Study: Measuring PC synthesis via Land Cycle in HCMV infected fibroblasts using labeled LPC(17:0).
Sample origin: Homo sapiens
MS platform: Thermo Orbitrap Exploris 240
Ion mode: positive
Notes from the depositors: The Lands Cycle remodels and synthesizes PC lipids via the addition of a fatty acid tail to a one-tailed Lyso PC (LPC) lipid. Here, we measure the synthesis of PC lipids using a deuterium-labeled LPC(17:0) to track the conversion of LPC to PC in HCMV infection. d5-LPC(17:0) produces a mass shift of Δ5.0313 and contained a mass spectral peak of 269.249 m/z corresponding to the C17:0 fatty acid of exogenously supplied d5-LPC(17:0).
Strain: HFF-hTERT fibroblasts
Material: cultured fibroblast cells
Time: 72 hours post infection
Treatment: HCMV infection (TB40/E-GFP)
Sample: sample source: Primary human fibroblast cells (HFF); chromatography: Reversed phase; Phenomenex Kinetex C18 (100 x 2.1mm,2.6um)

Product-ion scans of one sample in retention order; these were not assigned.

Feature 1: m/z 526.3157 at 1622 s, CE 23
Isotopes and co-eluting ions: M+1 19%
389.907 44
327.201 100
117.137 60
98.974 50

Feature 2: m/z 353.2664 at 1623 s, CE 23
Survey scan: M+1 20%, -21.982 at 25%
353.266 100
351.743 2
146.976 2
140.920 2
86.958 2
86.016 2
76.940 2
62.904 2

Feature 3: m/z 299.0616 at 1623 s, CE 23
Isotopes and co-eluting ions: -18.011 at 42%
299.062 67
281.051 58
273.201 49
225.128 100
168.030 54
134.932 54
80.097 49

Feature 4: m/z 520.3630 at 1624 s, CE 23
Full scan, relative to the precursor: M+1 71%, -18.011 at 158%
361.110 95
306.740 100
155.166 91
149.962 95
145.116 87
91.079 96

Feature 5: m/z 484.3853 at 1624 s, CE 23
467.357 54
399.177 100
290.687 41
279.828 43
213.018 47
133.086 53

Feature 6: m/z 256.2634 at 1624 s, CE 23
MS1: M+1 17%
256.263 100

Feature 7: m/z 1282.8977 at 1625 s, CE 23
1065.049 61
1046.817 60
348.259 58
294.767 59
232.925 56
226.904 61
216.061 55
202.089 100
145.088 59
141.021 54

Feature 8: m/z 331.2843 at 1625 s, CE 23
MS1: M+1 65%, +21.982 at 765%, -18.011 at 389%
188.778 87
103.884 100
54.978 86

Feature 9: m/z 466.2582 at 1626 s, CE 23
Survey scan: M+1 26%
355.934 83
354.007 81
305.227 93
223.812 95
204.208 93
150.116 90
94.907 95
73.069 100

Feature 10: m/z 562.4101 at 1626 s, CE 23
470.084 100
434.185 86
412.126 86
410.980 90
371.962 94
350.895 89
327.236 85
182.797 88
165.863 91
115.960 97

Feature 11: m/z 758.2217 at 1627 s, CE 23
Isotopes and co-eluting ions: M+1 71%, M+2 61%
758.225 8
573.309 3
503.107 57
502.605 3
429.088 52
415.934 3
415.037 29
359.029 39
355.070 38
341.018 6
299.062 100
295.103 9
281.051 27
266.164 3
239.095 19
225.043 10
221.085 14
184.073 16
167.056 6
157.027 3
149.045 9

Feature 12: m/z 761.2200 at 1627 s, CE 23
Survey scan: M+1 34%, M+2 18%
506.108 6
472.798 5
432.086 8
430.088 7
359.029 6
358.071 6
357.070 6
301.060 6
300.062 11
299.062 14
203.071 6
184.073 100

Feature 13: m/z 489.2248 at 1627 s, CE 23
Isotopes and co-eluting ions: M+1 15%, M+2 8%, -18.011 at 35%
489.225 100
400.984 2
277.146 2
88.978 3

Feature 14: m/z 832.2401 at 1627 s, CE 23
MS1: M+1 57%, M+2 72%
758.464 7
686.276 7
503.499 6
465.875 6
429.089 14
427.694 6
415.037 15
400.860 6
359.028 11
355.070 100
299.062 24
281.051 10
239.095 14
221.085 18
200.115 5
120.150 6

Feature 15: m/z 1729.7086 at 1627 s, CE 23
317.741 97
203.072 96
193.569 100

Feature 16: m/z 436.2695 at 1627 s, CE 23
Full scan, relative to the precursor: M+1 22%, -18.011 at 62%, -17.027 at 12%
412.785 100
113.123 91
98.916 97
53.925 83

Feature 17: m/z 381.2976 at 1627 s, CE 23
381.298 100
258.042 4
226.908 3
67.904 3

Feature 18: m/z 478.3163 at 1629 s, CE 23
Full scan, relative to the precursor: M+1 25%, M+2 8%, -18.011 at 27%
321.984 96
310.782 94
270.922 100
248.032 99
239.053 81
186.136 96

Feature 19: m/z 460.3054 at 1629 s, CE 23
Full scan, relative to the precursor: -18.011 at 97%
437.475 64
404.242 70
352.059 72
202.065 100
142.909 66

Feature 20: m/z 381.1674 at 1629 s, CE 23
381.167 100
276.991 2
120.874 2

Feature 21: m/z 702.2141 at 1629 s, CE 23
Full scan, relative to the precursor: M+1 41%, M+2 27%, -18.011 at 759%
630.316 51
554.318 52
402.377 55
336.339 52
284.872 51
270.817 58
254.090 52
202.089 100
172.976 56
156.203 50
118.860 55

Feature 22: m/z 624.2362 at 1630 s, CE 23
469.488 94
415.761 88
269.838 97
254.005 85
223.912 91
153.850 100
112.114 73

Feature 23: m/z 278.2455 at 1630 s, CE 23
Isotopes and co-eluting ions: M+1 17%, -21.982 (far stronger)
278.245 100
149.023 23
132.913 10
63.014 10
55.051 11

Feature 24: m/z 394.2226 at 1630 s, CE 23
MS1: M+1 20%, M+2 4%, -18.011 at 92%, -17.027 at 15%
352.068 77
345.668 73
308.254 82
202.039 75
170.901 83
167.010 100
165.092 81
71.040 80
62.034 87

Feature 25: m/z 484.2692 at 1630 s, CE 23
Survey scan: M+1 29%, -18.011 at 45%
484.275 100
467.358 18
399.174 11
294.727 11
267.981 13
152.103 12
149.004 13
139.964 12
133.086 19
107.022 13
89.060 19

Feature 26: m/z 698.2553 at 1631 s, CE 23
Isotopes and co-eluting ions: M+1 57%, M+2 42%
574.675 33
449.872 31
369.122 71
355.732 36
295.103 100
274.725 33
261.250 38
239.095 78
221.084 39
99.071 36
93.969 27

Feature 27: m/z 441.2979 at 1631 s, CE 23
441.296 100
341.102 6
318.965 7
177.223 7
168.068 6
142.041 7

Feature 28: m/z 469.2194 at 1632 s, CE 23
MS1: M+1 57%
469.220 100
445.280 8
228.141 8
129.876 8

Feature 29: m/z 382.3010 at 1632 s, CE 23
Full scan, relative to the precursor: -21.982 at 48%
382.301 100
119.991 6
107.907 5
96.959 6

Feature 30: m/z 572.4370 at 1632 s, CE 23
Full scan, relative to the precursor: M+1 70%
538.627 77
428.194 65
347.703 63
152.004 66
147.181 58
133.086 69
116.890 69
103.080 59
102.896 58
89.060 100
61.005 62

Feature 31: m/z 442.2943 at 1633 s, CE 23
367.061 55
300.041 54
202.066 100
67.065 57
62.015 65

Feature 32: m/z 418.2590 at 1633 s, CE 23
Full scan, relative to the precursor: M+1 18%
278.727 96
112.060 100
76.938 97
51.035 94

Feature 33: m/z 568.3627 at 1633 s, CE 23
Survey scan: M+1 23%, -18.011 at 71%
505.685 80
439.531 77
436.964 78
417.414 100
339.309 81
217.239 79
184.933 69
181.861 84
65.029 75

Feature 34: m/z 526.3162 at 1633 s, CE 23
441.223 62
380.214 53
327.203 100
285.059 65
215.062 54
159.054 65
133.086 83
105.949 62
70.070 61
57.066 50

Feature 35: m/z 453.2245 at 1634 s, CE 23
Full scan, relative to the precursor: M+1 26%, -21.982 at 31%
453.224 100
404.187 7
355.064 8
347.002 8
195.065 7
142.158 8
104.097 9
56.909 8

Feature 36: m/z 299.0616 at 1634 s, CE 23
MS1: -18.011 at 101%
299.062 43
281.049 29
225.127 100
169.192 24
109.960 27
97.033 25

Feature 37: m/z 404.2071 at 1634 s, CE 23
316.239 100
129.102 87
127.053 84
96.078 89
88.978 91
51.976 92
51.963 96
51.006 94

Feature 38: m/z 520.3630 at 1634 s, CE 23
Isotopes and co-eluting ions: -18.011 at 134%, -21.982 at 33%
435.466 71
411.402 82
337.206 71
281.774 71
231.991 76
202.895 70
185.969 70
151.811 70
104.917 100

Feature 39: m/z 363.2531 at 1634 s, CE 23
245.729 97
147.497 95
75.515 100
65.264 97
62.546 89

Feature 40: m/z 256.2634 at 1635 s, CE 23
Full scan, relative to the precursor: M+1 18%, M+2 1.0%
256.263 100

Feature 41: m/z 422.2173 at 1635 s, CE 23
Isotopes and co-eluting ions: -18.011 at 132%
126.941 100
121.982 73

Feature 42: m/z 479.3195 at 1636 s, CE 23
259.771 100
170.152 92
66.937 99

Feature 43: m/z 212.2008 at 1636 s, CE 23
212.201 100
149.846 6
48.948 6

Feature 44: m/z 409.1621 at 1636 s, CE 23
409.162 100
308.064 7
202.089 12
173.147 6
107.104 7
92.902 8
54.956 6

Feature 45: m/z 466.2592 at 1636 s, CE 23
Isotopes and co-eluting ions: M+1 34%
444.975 85
387.735 83
363.250 92
353.839 87
320.926 86
199.779 90
185.172 87
166.025 100
85.075 97
75.021 79
63.052 84

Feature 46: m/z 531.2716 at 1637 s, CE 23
531.272 100
222.202 7
214.062 6
181.098 7
63.069 7

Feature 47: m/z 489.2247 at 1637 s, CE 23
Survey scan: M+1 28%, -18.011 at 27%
489.225 100
452.385 2
433.250 3
418.996 3
377.188 2
309.092 2
207.992 2
202.089 4
166.920 2
160.913 2
151.897 2
89.921 2

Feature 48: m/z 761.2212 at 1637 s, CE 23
615.413 6
432.085 6
431.087 9
430.089 6
429.088 9
356.072 6
301.060 9
300.062 14
299.062 18
283.049 6
185.078 7
184.073 100

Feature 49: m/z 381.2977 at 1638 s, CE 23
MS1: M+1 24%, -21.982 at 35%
381.298 100
284.973 1
186.152 1
153.855 1
63.963 1

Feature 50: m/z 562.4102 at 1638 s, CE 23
378.595 75
288.142 82
263.365 100
215.430 82
166.154 85
129.508 76
77.530 87
74.441 94
66.160 82
64.811 83

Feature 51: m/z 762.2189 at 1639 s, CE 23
707.750 11
577.518 68
492.349 11
431.088 15
384.156 12
301.060 13
216.205 11
184.073 100
150.989 10
149.045 12
80.948 12
